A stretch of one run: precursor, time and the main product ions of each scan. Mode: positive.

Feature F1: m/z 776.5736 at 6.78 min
Peak m/z,Rel. Int.
184.074,40
305.275,5
310.316,5
386.279,11
387.289,65
390.278,31
635.537,100

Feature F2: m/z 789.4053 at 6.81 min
Peak m/z,Rel. Int.
184.074,100
185.077,32
186.078,21

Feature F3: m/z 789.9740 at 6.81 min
Peak m/z,Rel. Int.
125.000,4
184.074,100
185.077,42
186.078,30
787.112,6

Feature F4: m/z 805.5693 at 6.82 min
Peak m/z,Rel. Int.
184.070,62
502.278,11
502.331,100
506.354,38
622.542,12
663.442,38

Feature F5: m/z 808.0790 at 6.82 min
Peak m/z,Rel. Int.
87.104,7
184.072,100
185.075,16
786.598,31
786.610,46
787.574,14
787.586,36
787.615,20
788.602,94

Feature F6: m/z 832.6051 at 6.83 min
Peak m/z,Rel. Int.
146.980,6
184.074,17
506.359,4
627.531,9
649.515,100
773.508,100

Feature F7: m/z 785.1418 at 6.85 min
Peak m/z,Rel. Int.
124.999,5
184.074,100
185.076,4

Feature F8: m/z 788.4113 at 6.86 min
Peak m/z,Rel. Int.
125.001,5
184.074,100
185.077,26
186.078,8
786.107,5

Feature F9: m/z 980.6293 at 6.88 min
Peak m/z,Rel. Int.
184.074,12
786.601,100
980.629,18

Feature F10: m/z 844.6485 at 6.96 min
Peak m/z,Rel. Int.
184.074,19
786.600,100

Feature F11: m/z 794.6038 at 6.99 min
Peak m/z,Rel. Int.
184.074,20
653.550,42
794.600,100

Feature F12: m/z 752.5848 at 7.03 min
Peak m/z,Rel. Int.
363.290,28
389.308,10
390.277,13
611.540,100

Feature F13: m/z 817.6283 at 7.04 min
Peak m/z,Rel. Int.
125.001,3
184.074,19
185.078,5
186.078,4
187.081,1
524.377,1
634.528,3
758.520,8
759.570,3
812.614,20
817.624,100

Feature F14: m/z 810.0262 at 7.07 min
Peak m/z,Rel. Int.
124.999,5
184.073,100
626.520,5
750.508,5
800.621,13

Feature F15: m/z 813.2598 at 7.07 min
Peak m/z,Rel. Int.
125.000,5
184.074,100
810.032,6

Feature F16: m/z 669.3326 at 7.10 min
Peak m/z,Rel. Int.
252.265,16
264.269,100
270.278,5
282.279,21
669.337,49

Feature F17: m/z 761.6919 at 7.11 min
Peak m/z,Rel. Int.
184.074,100
185.077,29
186.078,10
743.636,4

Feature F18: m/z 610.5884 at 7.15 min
Peak m/z,Rel. Int.
59.065,34
311.305,3
312.260,9
313.265,11
337.272,7
338.274,4
339.283,5
369.349,2
534.522,10
534.552,7
552.547,4
575.484,13
575.519,3
593.481,3
610.589,100

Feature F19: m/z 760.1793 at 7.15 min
Peak m/z,Rel. Int.
184.074,100

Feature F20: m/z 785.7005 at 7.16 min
Peak m/z,Rel. Int.
125.000,5
184.074,100
767.642,10
783.162,9

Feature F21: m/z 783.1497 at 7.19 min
Peak m/z,Rel. Int.
184.072,26
184.086,10
294.315,4
307.303,13
385.271,100
392.290,50
599.562,24
723.534,26
723.556,46
781.632,51

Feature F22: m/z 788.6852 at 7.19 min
Peak m/z,Rel. Int.
125.001,7
184.075,100
786.119,17

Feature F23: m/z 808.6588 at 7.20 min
Peak m/z,Rel. Int.
184.074,100
624.570,11
625.571,52
748.569,6
749.563,96
806.055,4
806.080,5

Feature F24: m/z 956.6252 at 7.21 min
Peak m/z,Rel. Int.
184.073,12
762.600,100
956.631,30

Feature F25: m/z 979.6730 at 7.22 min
Peak m/z,Rel. Int.
184.073,16
785.654,100
979.663,11

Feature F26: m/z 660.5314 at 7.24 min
Peak m/z,Rel. Int.
95.115,4
119.082,5
131.103,7
134.107,5
203.182,4
269.224,20
283.264,10
311.297,41
337.279,40
338.278,29
339.276,13
339.298,24
340.290,29
341.299,10
341.314,8
361.272,24
363.282,9
388.291,24
625.507,11
643.518,100

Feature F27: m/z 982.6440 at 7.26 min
Peak m/z,Rel. Int.
184.074,11
788.616,100
982.641,20

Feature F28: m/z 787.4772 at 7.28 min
Peak m/z,Rel. Int.
184.074,100
185.077,25
186.078,7

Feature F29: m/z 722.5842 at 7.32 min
Peak m/z,Rel. Int.
579.534,9
580.538,17
581.541,100

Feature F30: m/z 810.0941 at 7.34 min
Peak m/z,Rel. Int.
125.000,5
184.073,100
616.184,11
626.577,10
750.555,10
750.583,6
785.658,7

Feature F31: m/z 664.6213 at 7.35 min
Peak m/z,Rel. Int.
309.279,13
311.294,18
608.404,1
629.533,3
664.619,100

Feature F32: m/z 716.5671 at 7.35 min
Peak m/z,Rel. Int.
247.246,7
293.282,18
311.296,14
339.290,100
356.973,12
378.275,47
575.499,7
575.536,28

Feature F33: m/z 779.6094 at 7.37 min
Peak m/z,Rel. Int.
184.074,16
185.074,5
203.182,6
308.299,6
361.270,64
362.277,45
387.289,100
388.294,81
388.320,7
392.292,45
392.318,5
393.298,32
418.311,24
418.340,5
419.310,33
466.328,7
485.287,8
493.347,7
510.295,13
596.616,12
637.554,24
638.553,89
720.532,10
720.606,6
744.634,10
761.563,12
762.300,6
777.125,10

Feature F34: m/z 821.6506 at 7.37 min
Peak m/z,Rel. Int.
184.074,3
638.580,13
761.556,1
762.572,21
763.601,1
821.645,100

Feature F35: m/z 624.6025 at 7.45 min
Peak m/z,Rel. Int.
59.064,10
59.074,2
217.011,1
236.238,3
283.285,6
311.276,3
337.282,8
548.535,10
589.491,4
589.516,18
624.604,100

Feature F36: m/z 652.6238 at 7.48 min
Peak m/z,Rel. Int.
283.277,1
297.278,14
310.328,1
311.294,16
634.597,1
650.548,3
652.622,100

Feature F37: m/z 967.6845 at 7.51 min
Peak m/z,Rel. Int.
184.073,13
773.647,100
967.676,23

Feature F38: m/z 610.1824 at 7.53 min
Peak m/z,Rel. Int.
147.065,3
221.085,10
266.999,9
281.052,11
355.070,55
400.985,6
415.038,4
489.053,2
610.183,100

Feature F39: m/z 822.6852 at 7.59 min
Peak m/z,Rel. Int.
184.073,21
638.582,9
639.587,55
762.575,7
763.579,100

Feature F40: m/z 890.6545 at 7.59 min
Peak m/z,Rel. Int.
184.073,24
664.599,15
788.541,7
890.661,100

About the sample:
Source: Homo sapiens
Sample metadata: material: plasma; method: QTOF positive mode
Project: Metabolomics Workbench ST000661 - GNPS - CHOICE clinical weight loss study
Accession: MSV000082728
